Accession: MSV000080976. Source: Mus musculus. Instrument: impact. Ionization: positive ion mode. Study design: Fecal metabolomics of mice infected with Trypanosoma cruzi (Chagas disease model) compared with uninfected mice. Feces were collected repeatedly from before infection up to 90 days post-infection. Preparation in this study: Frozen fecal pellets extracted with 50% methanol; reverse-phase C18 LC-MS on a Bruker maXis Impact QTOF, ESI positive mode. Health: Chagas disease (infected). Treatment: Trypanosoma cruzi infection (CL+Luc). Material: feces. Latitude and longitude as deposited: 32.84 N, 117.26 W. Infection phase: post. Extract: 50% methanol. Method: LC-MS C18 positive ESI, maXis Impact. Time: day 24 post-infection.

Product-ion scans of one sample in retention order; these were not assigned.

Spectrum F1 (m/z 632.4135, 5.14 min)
632.4141;100
355.2655;43
447.2444;37
465.2520;13
356.2697;12
373.2757;11
448.2479;10
429.2318;9
337.2546;7
446.2805;7
159.1221;7
466.2588;6
481.2503;5
445.2271;5
483.2637;4
161.1371;4
463.2397;4
419.2639;4
410.2597;4
623.4092;4
605.3934;3
195.1435;3
391.2837;3
614.9058;3
623.9175;3
446.7789;3
401.2544;3
353.2493;3
374.2787;3
147.1222;3
357.2741;3
411.2220;3
419.7677;2
319.2464;2
614.4049;2
437.2825;2

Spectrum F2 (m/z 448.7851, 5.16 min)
447.2449;100
429.2340;29
355.2671;29
159.1223;12
411.2232;10
430.2377;9
446.2802;7
356.2704;7
124.0817;7
147.1230;7
161.1381;7
135.1228;6
133.1063;5
145.1069;5
95.0926;5
337.2560;5
445.2285;5
253.1956;5
373.2757;4
105.0760;4
140.1131;4
107.0910;4
195.1423;4
109.1074;4
121.1073;4
149.1380;4
81.0770;4
173.1382;4

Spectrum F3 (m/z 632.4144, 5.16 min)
632.4141;100
355.2660;48
447.2446;42
373.2761;17
465.2545;16
356.2700;15
429.2321;11
448.2476;10
337.2570;8
483.2621;8
159.1228;7
466.2588;7
446.2828;7
161.1387;5
374.2784;5
195.1441;4
410.2581;4
391.2849;4
614.4031;4
623.4146;4
623.9067;4
419.2660;4
445.2271;3
446.7832;3
605.8996;3
411.2233;3
173.1374;3
437.2776;3
463.2400;3
614.9078;3
410.7600;3
207.1425;3
338.2622;3
175.1525;3
181.1275;2
605.3989;2

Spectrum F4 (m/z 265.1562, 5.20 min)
224.1297;100
215.1247;76
206.1197;55
159.1222;41
145.1068;30
95.0926;30
187.1125;29
133.1071;26
119.0921;26
105.0761;26
107.0918;25
91.0610;22
233.1351;22
131.0924;22
174.0955;21
93.0767;20
196.0998;20
147.1243;18
203.1127;18
190.0981;18
223.1218;18
203.0641;17
183.0926;17
214.1134;17
205.1084;17
161.1366;17
197.1126;16
170.0850;15
177.0925;15
189.0900;15
157.1066;15
169.0766;14
221.0751;13
191.0602;13
251.1004;13
163.0836;13

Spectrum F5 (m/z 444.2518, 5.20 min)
138.0971;100
251.1793;44
355.2653;19
122.0665;18
444.2530;18
429.2356;17
207.1552;16
124.0813;14
139.1016;11
252.1849;11
140.1138;10
147.1237;9
145.1075;9
159.1217;8
149.1376;7
109.1086;7
279.1729;7
135.1218;7
130.0566;7
337.2528;7
119.0935;6
253.1961;6
235.1494;6
120.0878;6
411.2185;5
179.0397;5
161.1370;4
94.0730;4
95.0914;4
107.0917;4
199.1537;4
201.1689;4
105.0751;4
148.0662;4
177.1330;4
428.2746;4

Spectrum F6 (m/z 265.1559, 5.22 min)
224.1300;100
215.1233;71
159.1232;46
206.1192;46
105.0751;40
107.0920;27
147.1216;24
133.1078;24
196.0946;21
163.0748;20
169.0759;20
174.0981;19
95.0930;18
223.1211;18
145.1089;18
172.0883;17
157.1060;17
109.1077;17
149.1029;17
119.0921;17
187.1100;16
131.0916;16
161.1365;16
91.0617;16
154.0802;16
176.0863;16
197.1121;15
93.0765;15
251.0978;15
177.0912;15
203.0636;15
196.1159;14
143.0917;14
181.0950;14
214.1123;13
81.0754;13

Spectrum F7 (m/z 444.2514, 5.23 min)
138.0974;100
251.1791;62
336.1949;32
140.1137;29
122.0665;27
429.2311;24
335.1923;24
355.2666;23
354.2056;22
159.1233;18
444.2499;18
147.1214;18
353.2027;18
185.1378;17
133.1079;16
93.0773;16
339.1866;15
149.1371;15
411.2221;15
207.1526;14
279.1763;13
95.0917;13
157.1056;13
199.1561;13
173.1374;12
252.1828;12
124.0841;12
161.1381;12
119.0908;11
195.1449;11
149.1009;11
253.1988;11
337.2243;10
235.1494;10
102.0626;10
145.1048;10

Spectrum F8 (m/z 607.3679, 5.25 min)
607.3688;100
535.3485;19
536.3528;7
485.2626;5
289.1594;4
166.0917;3
168.1073;2
301.1542;2
605.3702;2
148.0832;2
468.2180;2
180.1069;2
565.2158;1
486.2623;1
299.1429;1
353.2358;1
277.2224;1
271.1487;1
279.2378;1
273.1656;1
535.2720;1
604.3618;1
359.1667;1
537.3467;1
355.2602;1
487.2812;1
415.2925;1
480.2548;1
471.2861;1
484.2447;1
347.1649;1
273.1294;1
147.1198;1
272.1499;1
290.1704;1
488.2807;1

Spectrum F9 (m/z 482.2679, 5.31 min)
335.1931;100
353.2037;83
317.1820;18
176.1121;17
336.1963;17
289.1960;16
354.2066;14
188.1487;8
158.1017;6
86.1043;4
245.1687;4
290.1969;4
169.1392;3
318.1852;3

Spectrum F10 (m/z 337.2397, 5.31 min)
335.1931;100
317.1823;23
163.0801;14
337.2382;13
123.0515;12
303.1943;8
149.0658;7
147.0002;5
333.1730;5
145.1072;5
110.9798;5
319.2284;5
131.0906;5
159.1257;5
97.9757;4
296.1413;4
157.1060;4
135.0910;4
143.0099;4

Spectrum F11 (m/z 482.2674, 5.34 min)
335.1939;100
353.2041;76
317.1841;21
336.1963;16
354.2082;13
176.1132;10
289.1950;8
241.1612;4
188.1490;4
86.1037;3
318.1869;3

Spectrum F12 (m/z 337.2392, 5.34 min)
335.1936;100
317.1857;16
203.1135;11
123.0493;10
128.9894;9
165.0092;7
147.0030;7
91.0605;6
303.1968;6
263.1025;6
195.1419;6
165.0969;5
149.0702;5
95.0915;5
147.1221;5

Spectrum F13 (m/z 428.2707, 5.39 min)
355.2662;100
356.2693;26
373.2749;19
411.2224;14
213.1689;9
147.1229;9
247.1731;9
159.1230;7
245.1586;7
145.1065;7
161.1381;7
119.0919;6
261.1879;6
133.1063;5
173.1382;5
199.1515;5
337.2555;5
374.2821;5
393.2130;5
135.1233;4
227.1824;4
185.1357;4
207.1422;4
107.0923;4
241.2000;4
187.1520;3
259.1717;3
105.0761;3
157.1065;3
412.2268;3

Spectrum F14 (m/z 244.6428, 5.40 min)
224.1299;100
170.0826;52
105.0765;50
107.0928;37
206.1189;29
203.0638;29
115.9847;28
196.0995;28
147.1229;27
97.9744;27
145.1053;27
91.0616;27
81.0774;26
131.0917;26
193.0414;25
203.1072;24
183.0914;24
195.0590;23
217.0815;23
177.0913;22
133.1073;22
197.1083;21
93.0766;20
190.0994;20
215.1235;20
233.1328;19
169.0730;19
185.0536;18
119.0904;18
143.0912;18
159.1237;17
197.1363;17
117.0764;16
176.0811;16
156.0669;16
199.1528;15

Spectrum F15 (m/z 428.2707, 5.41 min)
355.2658;100
356.2683;20
411.2238;14
373.2748;14
147.1217;10
161.1378;9
245.1573;8
213.1687;7
159.1219;7
133.1068;7
337.2567;7
227.1824;7
145.1059;6
261.1913;6
107.0914;6
199.1518;6
135.1217;5
185.1371;5
247.1712;5
105.0766;5
121.1062;5
374.2805;4
157.1075;4
119.0916;4
173.1352;4
357.2725;4
85.0342;3
207.1409;3
175.1529;3
412.2246;3
259.1732;3

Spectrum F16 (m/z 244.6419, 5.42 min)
224.1278;100
170.0840;53
105.0770;46
206.1186;41
107.0935;37
97.9740;34
145.1069;31
91.0611;30
169.0746;29
196.0989;26
203.0676;25
233.1345;24
177.0918;23
131.0922;23
93.0767;22
190.0992;22
215.1212;21
183.0911;20
217.0770;20
197.1109;19
185.0529;19
177.0486;19
191.1061;18
203.1061;18
159.1203;17
176.0823;17
195.0658;17
163.0736;17
117.0764;17
119.0910;17
81.0769;16
175.0312;16
143.0921;16
184.0980;16
115.9833;16
95.0919;16

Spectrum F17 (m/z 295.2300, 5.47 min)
123.0503;100
203.1169;27
174.0972;23
163.0802;17
154.0806;14
224.1288;14
124.0532;12
121.1076;11
95.0920;10
232.1379;9
107.0925;8
133.1054;8
149.0647;8
277.1812;7
191.0643;7
135.1233;7
209.0770;6
147.1227;6
137.0658;6
249.1884;6
145.1074;5
131.0913;5
119.0932;5
93.0762;5
249.1072;5
173.0876;5
159.1203;5
123.1237;4
79.0600;4
109.1095;4
133.0222;4
91.0621;4
170.0833;4
233.1361;4
173.0551;4
277.2208;4

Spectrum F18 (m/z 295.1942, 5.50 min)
123.0499;100
174.0964;19
203.1158;18
232.1367;8
154.0815;8
109.1082;7
124.0537;6
133.1073;6
277.1847;6
134.0659;6
133.0572;6
224.1293;6
249.1038;5
95.0921;5
135.1227;5
249.1867;5
137.0642;5
107.0913;4
149.0679;4
149.1391;4
163.0799;4
147.1244;4
161.1389;4
81.0771;4
93.0779;4
233.1337;4
159.1235;4
217.0795;4
121.1077;3
119.0922;3
151.0328;3
177.0939;3
153.0753;3

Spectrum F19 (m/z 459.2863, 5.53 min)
459.2857;100
353.2047;18
335.1935;16
149.1020;11
263.0867;10
135.1222;8
433.2863;7
123.0511;6
126.0276;6
189.1334;6
281.0949;6
131.0918;5
456.3276;5
147.1219;5
109.1078;5
457.3109;5
175.1516;5
133.1068;5
161.1362;5
357.2807;4
185.1403;4
183.1180;4
457.2591;4
159.1220;4
333.2487;4
107.0919;4
447.2427;4
119.0918;4
105.0755;4
309.0875;4
264.0821;3
317.1860;3
434.2875;3
425.1880;3
449.2589;3
251.1064;3

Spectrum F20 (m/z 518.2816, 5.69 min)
449.2602;100
467.2699;82
431.2496;77
413.2389;38
450.2632;33
468.2725;27
515.3346;26
465.2555;25
432.2552;24
495.2665;19
516.3401;16
447.2444;14
414.2418;11
395.2285;7
466.2562;7
485.2785;6
496.2701;6
448.2460;5
469.2742;4
447.2945;4
451.2611;4
486.2867;4
429.2336;4
433.2548;3
415.2437;3

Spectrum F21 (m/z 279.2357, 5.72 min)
95.0929;100
225.1369;87
135.1230;59
109.1079;57
105.0770;54
147.1226;53
93.0761;50
133.1067;44
161.1371;42
119.0923;41
81.0783;41
91.0605;40
107.0918;40
121.1071;38
257.1082;37
197.1028;35
145.1063;33
271.1284;33
170.0838;33
177.0905;32
79.0621;32
190.0991;29
131.0907;27
207.0607;24
159.1229;24
217.0787;23
184.1038;22
150.0666;21
143.0607;21
144.0681;21
67.0624;20
279.2349;20
163.0789;20
224.1306;19
130.0523;18
204.1149;18

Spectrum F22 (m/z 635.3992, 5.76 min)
635.3992;100
563.3780;19
564.3826;6
337.2397;1
565.3840;1

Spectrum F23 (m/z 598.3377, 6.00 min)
162.0602;100
208.0648;94
355.2661;80
190.0546;65
146.0654;48
462.2685;24
356.2678;23
337.2556;17
209.0678;11
163.0640;11
191.0561;10
319.2451;8
227.1462;8
213.1685;8
463.2754;8
147.0689;7
199.1533;6
245.1566;5
357.2706;4
126.0279;4
338.2602;3
161.1354;3
147.1214;3

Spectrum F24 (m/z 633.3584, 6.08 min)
633.3583;100
563.3798;20
536.2343;17
374.2262;14
130.0926;12
85.0355;12
402.2192;9
411.2547;9
144.1063;8
357.2794;8
261.1409;7
227.1586;6
274.1142;6
131.0919;5
375.2281;5
122.0333;4
472.3470;4
159.1243;4
564.3781;4
164.0439;4
183.0712;4
537.2430;4
148.1031;4
161.1370;4
131.0764;4
105.0760;3
243.1489;3
95.0922;3
145.1084;3
119.0916;3
93.0759;3
117.0785;3
456.3205;3
449.2584;3
130.0565;3
107.0924;3

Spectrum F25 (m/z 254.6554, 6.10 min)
225.1385;100
107.0922;91
95.0925;64
177.0909;61
170.0827;60
130.0524;59
109.1069;58
217.0790;56
93.0768;56
105.0773;55
91.0606;55
184.0976;50
193.0429;50
197.1068;46
143.0597;45
157.0756;44
207.0602;42
81.0773;42
119.0905;40
144.0683;40
150.0680;39
231.0935;37
203.0641;37
121.1074;37
207.1275;36
147.1219;36
137.0617;36
171.0921;33
163.0758;31
178.0983;30
243.0967;29
234.1380;28
164.0831;28
199.0704;27
185.0554;27
133.1073;27

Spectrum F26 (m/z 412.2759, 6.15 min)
357.2806;100
358.2844;23
215.1837;19
161.1373;14
247.1727;13
147.1230;12
135.1225;12
395.2278;11
261.1886;10
149.1382;10
175.1528;10
163.1540;10
275.2039;10
221.1580;9
107.0921;9
195.1431;9
121.1071;8
95.0918;8
201.1692;7
133.1071;7
159.1225;7
119.0922;7
229.2005;6
109.1079;6
235.1737;6
243.2149;5
187.1511;5
339.2715;5
355.2658;5
189.1665;4
123.1226;4
145.1069;4
81.0772;4
359.2885;4
207.1434;4
249.1882;4

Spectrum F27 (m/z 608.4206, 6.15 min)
357.2813;100
449.2589;45
358.2844;28
467.2686;19
447.2434;16
431.2478;14
450.2624;13
468.2719;6
432.2526;4
359.2876;4
465.2533;4
247.1730;4
339.2698;4
261.1876;4
448.2455;3
221.1577;3
215.1828;3
413.2392;3
412.2754;3

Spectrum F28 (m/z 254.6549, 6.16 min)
107.0917;100
225.1358;94
217.0788;94
95.0923;87
170.0836;77
93.0767;75
203.0622;69
130.0528;59
119.0917;58
105.0769;56
150.0668;55
143.0600;55
81.0769;53
199.0687;52
121.1068;51
197.1071;50
207.0575;49
177.0901;49
147.1228;49
137.0599;48
171.0904;47
79.0613;47
184.0997;45
253.1143;45
231.0943;44
161.1376;44
193.0439;44
135.1230;44
91.0611;42
144.0680;40
178.0995;40
185.0523;39
157.0752;38
123.0429;38
97.9737;37
239.0989;37

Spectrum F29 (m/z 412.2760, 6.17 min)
357.2820;100
358.2851;28
135.1230;16
147.1226;15
215.1841;14
161.1387;14
149.1381;14
247.1741;12
109.1073;11
261.1899;11
121.1066;11
395.2291;10
175.1536;10
221.1581;10
163.1530;9
133.1067;9
275.2045;9
195.1429;9
201.1693;8
95.0922;8
107.0915;8
119.0909;8
105.0761;8
159.1223;7
243.2137;6
145.1070;6
249.1893;6
235.1733;6
211.1521;6
321.2599;6
81.0778;6
339.2700;5
355.2633;5
203.1866;5
187.1524;5
189.1676;5

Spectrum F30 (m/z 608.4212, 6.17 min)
357.2820;100
449.2595;41
358.2853;29
467.2701;20
447.2446;16
431.2498;14
450.2629;12
468.2741;6
339.2715;5
465.2534;4
432.2519;4
413.2402;4
359.2874;4
448.2476;4
275.2040;4
247.1730;3
195.1432;3
429.2330;3
261.1907;3
221.1579;3

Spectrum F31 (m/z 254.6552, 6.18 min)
107.0913;100
225.1373;98
170.0833;85
91.0610;64
93.0760;63
217.0794;62
105.0760;59
121.1070;52
81.0774;50
177.0922;50
119.0919;46
203.0641;45
123.0451;45
95.0929;43
147.1229;43
109.1089;43
207.0569;41
171.0911;41
133.1072;40
143.0614;38
135.1224;36
130.0535;35
137.0597;34
178.0976;34
184.0983;32
79.0622;31
239.0996;31
231.0973;30
189.0506;29
145.1062;29
185.0544;29
150.0678;29
144.0676;28
197.1068;28
149.1373;27
193.0443;27

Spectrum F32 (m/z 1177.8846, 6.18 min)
357.2820;100
358.2853;25
375.2922;18
785.5925;13
786.5965;7
376.2957;5
339.2715;5
359.2882;4

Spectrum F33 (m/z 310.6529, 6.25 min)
266.0379;100
238.0433;41
248.0267;38
240.0590;26
220.0325;23
123.0503;17
230.0172;16
222.0489;15
202.0222;12
284.0495;12
204.0381;11
267.0413;9
145.1084;9
119.0920;9
147.1228;8
186.0285;8
239.1855;8
107.0915;7
105.0767;7
133.1068;7
131.0914;7
227.1828;6
213.1708;6
199.1534;5
159.1241;5
161.1382;5
121.1078;5
109.1079;5
171.1225;5
184.0150;5
249.0325;5
91.0613;4
239.0492;4
185.1371;4
254.2059;4
81.0771;4

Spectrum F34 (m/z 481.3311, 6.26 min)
481.3307;100
437.2666;13
306.2820;10
335.1916;10
353.2049;8
450.2639;7
397.2718;7
307.2859;5
438.2726;4
414.2416;3
449.2620;3
432.2577;3
354.2057;3
184.0793;3
317.1799;3
468.2727;3
149.1009;3
313.2130;2
435.2485;2
149.1360;2
431.2476;2
467.2664;2
147.1228;2
357.2797;2
341.2152;2
451.2653;2
161.1360;2
95.0927;2
135.1238;2
189.1352;2
413.2382;2
336.1978;2
175.1531;2
191.1141;2
398.2752;2
447.2487;1

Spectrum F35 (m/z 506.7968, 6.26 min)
266.0374;100
355.2672;97
357.2817;59
248.0284;47
447.2458;31
356.2694;29
449.2590;28
284.0458;21
358.2847;19
230.0181;16
429.2310;16
465.2549;14
247.1741;13
311.1537;13
431.2464;13
267.0410;12
147.1212;12
411.2198;11
467.2658;10
302.1508;10
261.1887;9
107.0920;9
161.1375;9
448.2442;8
121.1066;7
146.0656;7
215.1810;7
159.1214;7
413.2431;7
185.1369;6
199.1527;6
430.2343;6
118.0931;6
337.2545;6
109.1081;6
240.0601;6

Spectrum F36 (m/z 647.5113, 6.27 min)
279.2364;100
297.2456;23
280.2399;19
261.2244;17
109.1068;6
243.2152;6
123.1228;5
298.2499;5
262.2290;4
95.0925;4
135.1239;4
137.1386;4
161.1385;4
147.1224;4
223.1735;3
357.2817;3
149.1388;3

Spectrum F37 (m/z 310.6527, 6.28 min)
266.0378;100
248.0272;46
238.0440;44
220.0330;27
240.0576;27
284.0477;20
222.0482;19
230.0170;17
202.0231;16
123.0490;12
267.0419;11
204.0377;10
145.1080;10
186.0287;9
199.1517;8
159.1220;8
147.1222;8
105.0771;7
254.2057;7
185.1370;7
131.0914;6
157.1080;6
227.1844;6
119.0921;6
107.0910;6
213.1677;6
173.1375;5
239.1855;5
133.1063;5
249.0331;5
221.0371;5
171.1222;5
241.0619;5
184.0129;5
79.0612;4
93.0767;4

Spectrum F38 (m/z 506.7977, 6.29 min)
355.2664;100
266.0369;95
357.2808;52
248.0276;31
356.2711;24
447.2435;23
449.2610;21
358.2854;16
465.2534;13
429.2323;12
247.1737;12
302.1508;11
505.2842;11
431.2498;11
267.0385;10
448.2476;10
230.0170;9
311.1470;9
147.1229;9
411.2218;9
467.2697;8
213.1666;8
135.1228;8
215.1857;8
118.0947;8
149.1368;7
121.1064;7
504.3097;7
275.2070;7
504.3364;6
221.1613;6
284.0514;6
146.0647;6
95.0917;6
159.1225;6
131.0767;6

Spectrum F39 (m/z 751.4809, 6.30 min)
751.4820;100
679.4605;8
680.4619;3
137.0654;2
131.0766;1
681.4712;1
357.2816;1
361.2357;1

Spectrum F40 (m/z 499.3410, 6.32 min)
499.3415;100
497.3124;71
497.8067;27
461.2936;20
461.7967;6
433.2820;4
496.3049;3
479.3126;3
333.2459;3
415.2685;3
135.1246;2
